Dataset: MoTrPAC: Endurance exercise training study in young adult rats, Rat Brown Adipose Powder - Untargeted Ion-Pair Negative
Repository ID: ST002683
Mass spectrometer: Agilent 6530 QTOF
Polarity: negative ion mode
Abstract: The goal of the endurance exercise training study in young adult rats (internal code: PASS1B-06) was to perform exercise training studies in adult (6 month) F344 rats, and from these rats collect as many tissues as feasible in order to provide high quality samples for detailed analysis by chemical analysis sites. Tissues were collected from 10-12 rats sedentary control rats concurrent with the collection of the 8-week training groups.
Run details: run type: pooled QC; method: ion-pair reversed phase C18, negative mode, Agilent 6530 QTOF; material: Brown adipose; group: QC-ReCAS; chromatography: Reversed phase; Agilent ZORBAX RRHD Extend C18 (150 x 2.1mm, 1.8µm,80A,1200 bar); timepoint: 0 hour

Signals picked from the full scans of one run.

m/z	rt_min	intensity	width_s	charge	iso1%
428.848	5.97	4.9e3	6	-	-
800.005	5.97	3.9e3	5	-	-
384.254	5.97	3.5e3	5	1	21
762.733	5.97	3.2e3	5	-	-
446.822	5.97	3.0e3	5	-	-
836.099	5.97	2.8e3	5	-	-
544.799	5.97	2.7e3	5	-	-
488.877	5.97	2.5e3	5	-	-
198.919	5.97	2.4e3	5	-	-
728.796	5.97	2.3e3	5	-	-
764.733	5.97	2.1e3	7	-	-
57.036	5.97	2.0e3	6	-	-
980.669	5.97	2.0e3	6	-	-
510.860	5.97	1.9e3	5	-	-
956.679	5.97	1.9e3	6	-	-
448.816	5.97	1.8e3	5	-	-
646.784	5.99	5.4e3	7	-	-
434.865	5.99	4.4e3	9	-	-
750.778	5.99	4.2e3	8	-	-
101.026	5.99	3.7e3	5	-	-
652.801	5.99	3.5e3	8	-	-
336.889	5.99	2.8e3	9	-	-
882.693	5.99	2.7e3	7	-	-
664.756	5.99	2.7e3	6	-	-
1017.967	5.99	2.6e3	6	-	-
330.871	5.99	2.4e3	5	-	-
962.696	5.99	2.3e3	5	-	-
864.719	6.02	3.6e3	7	-	-
611.145	6.02	3.5e3	17	1	34
668.764	6.02	1.9e3	8	-	-
234.975	6.02	1.8e3	4	-	-
766.744	6.04	2.1e3	8	-	-
886.702	6.04	1.7e3	5	-	-
456.011	6.06	6.0e3	15	1	38
137.892	6.06	4.9e3	14	-	-
548.808	6.06	2.7e3	9	-	-
554.823	6.06	2.6e3	7	-	-
570.788	6.06	2.4e3	6	-	-
450.829	6.06	1.9e3	8	-	-
772.757	6.06	1.8e3	7	-	-
674.783	6.06	1.8e3	5	-	-
401.946	6.07	6.6e3	13	-	-
132.900	6.07	6.3e3	14	-	-
99.926	6.07	3.6e3	10	-	-
436.944	6.07	3.1e3	14	1	32
400.949	6.09	4.3e3	11	-	-
403.944	6.09	2.6e3	8	-	-
270.796	6.11	2.1e3	14	-	-
153.868	6.16	5.3e3	17	-	-
402.947	6.16	2.1e3	13	-	-
155.866	6.17	3.5e3	16	-	-
94.925	6.19	2.0e3	8	-	-
74.940	6.19	1.8e3	15	-	-
92.928	6.20	3.1e3	8	-	-
144.870	6.22	2.7e3	10	-	-
146.866	6.24	2.4e3	10	-	-
164.839	6.25	1.7e3	12	-	-
299.006	6.30	3.5e3	5	-	-
374.992	6.30	2.5e3	4	-	-
381.009	6.30	2.5e3	4	-	-
116.928	6.32	2.9e3	5	-	-
59.014	6.32	2.3e3	6	-	-
316.979	6.32	2.2e3	5	-	-
439.096	6.32	2.1e3	6	-	-
141.017	6.32	2.0e3	6	-	-
329.016	6.34	2.6e3	4	-	-
197.807	6.37	3.3e3	5	-	-
204.047	6.37	2.2e3	10	-	-
195.811	6.37	2.0e3	7	-	-
420.052	6.40	2.3e3	9	-	-
370.223	6.42	3.1e3	8	1	19
128.035	6.44	7.2e3	7	-	-
406.318	6.44	3.8e3	10	1	26
310.044	6.44	3.4e3	8	-	-
549.035	6.44	1.8e3	5	-	-
425.067	6.45	7.5e3	9	1	20
531.062	6.45	6.8e3	5	1	18
346.990	6.45	6.8e3	6	1	15
240.048	6.45	4.7e3	7	-	-
136.892	6.45	4.2e3	8	-	-
459.003	6.45	4.1e3	5	-	-
395.054	6.45	4.0e3	5	-	-
352.063	6.45	3.9e3	4	-	-
437.022	6.45	3.4e3	9	1	29
325.008	6.45	3.1e3	9	-	-
458.058	6.45	3.1e3	5	-	-
422.058	6.45	3.0e3	9	-	-
346.047	6.45	2.9e3	4	-	-
283.041	6.45	2.4e3	6	-	-
316.061	6.45	2.3e3	9	-	-
477.056	6.45	1.9e3	6	-	-
501.050	6.47	5.1e3	6	-	-
441.030	6.47	4.7e3	6	-	-
471.041	6.47	4.2e3	5	-	-
426.995	6.47	3.3e3	7	-	-
365.044	6.47	2.9e3	6	-	-
314.980	6.47	2.7e3	7	-	-
444.959	6.47	2.4e3	13	-	-
431.026	6.47	2.2e3	6	-	-
428.995	6.47	2.1e3	8	-	-
